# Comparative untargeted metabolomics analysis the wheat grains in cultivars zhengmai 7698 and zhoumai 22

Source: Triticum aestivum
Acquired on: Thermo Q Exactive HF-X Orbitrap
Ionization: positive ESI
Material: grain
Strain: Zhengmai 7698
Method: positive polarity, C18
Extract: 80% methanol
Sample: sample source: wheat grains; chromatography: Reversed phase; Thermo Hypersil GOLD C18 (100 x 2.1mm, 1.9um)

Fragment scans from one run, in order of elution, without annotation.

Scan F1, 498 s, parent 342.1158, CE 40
57.071 7
58.066 5
62.982 5
90.977 16
181.050 17
199.147 6
280.765 5
283.263 22
300.973 26
310.170 14
311.190 13
342.116 999

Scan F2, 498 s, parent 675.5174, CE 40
75.054 36
75.059 28
131.128 21
214.121 155
214.147 166
300.968 99
313.200 23
326.211 27
337.235 108
352.749 22
368.255 23
513.304 33
540.322 21
675.526 999

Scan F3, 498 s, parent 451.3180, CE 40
64.978 77
86.097 38
184.075 48
186.066 43
188.045 45
246.015 32
300.966 196
315.191 84
322.311 71
365.205 54
451.318 999

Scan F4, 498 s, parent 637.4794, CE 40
166.853 25
295.968 27
300.965 99
357.242 35
637.483 999

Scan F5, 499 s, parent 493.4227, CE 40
90.977 541
104.107 34
213.880 275
220.934 255
226.951 25
288.885 27
288.922 726
300.947 45
300.988 29
356.907 28
461.293 35
493.422 999

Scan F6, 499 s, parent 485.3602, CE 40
53.927 32
53.930 24
90.977 20
142.884 16
251.855 19
300.957 51
312.208 17
453.373 70
471.383 30
485.366 999

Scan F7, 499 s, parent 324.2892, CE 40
57.071 226
62.061 162
64.978 160
67.055 348
69.071 250
71.086 184
81.070 580
83.086 144
95.086 388
109.102 209
300.958 310
307.263 999
311.189 240
324.287 976

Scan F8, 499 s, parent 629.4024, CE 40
55.914 28
69.935 33
90.977 52
109.875 26
203.052 45
215.217 250
220.934 28
288.920 76
300.952 65
306.918 29
315.913 26
458.187 28
512.422 26
629.396 999

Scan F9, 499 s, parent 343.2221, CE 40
62.982 8
90.977 5
181.049 17
216.968 24
240.232 12
293.179 6
311.190 16
325.211 8
329.198 9
343.222 999

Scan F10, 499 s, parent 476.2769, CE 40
55.055 80
67.055 220
69.070 52
79.055 88
81.070 186
90.977 136
93.070 120
95.086 143
109.101 79
215.018 97
215.044 342
300.973 103
335.258 999
341.205 168

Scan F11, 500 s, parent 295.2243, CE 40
81.070 41
84.960 61
90.977 846
158.964 450
174.900 32
192.911 33
226.952 207
248.902 33
295.224 999

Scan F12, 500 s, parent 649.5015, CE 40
142.870 17
248.248 17
264.190 17
300.942 34
300.980 35
337.239 28
397.681 19
649.503 999
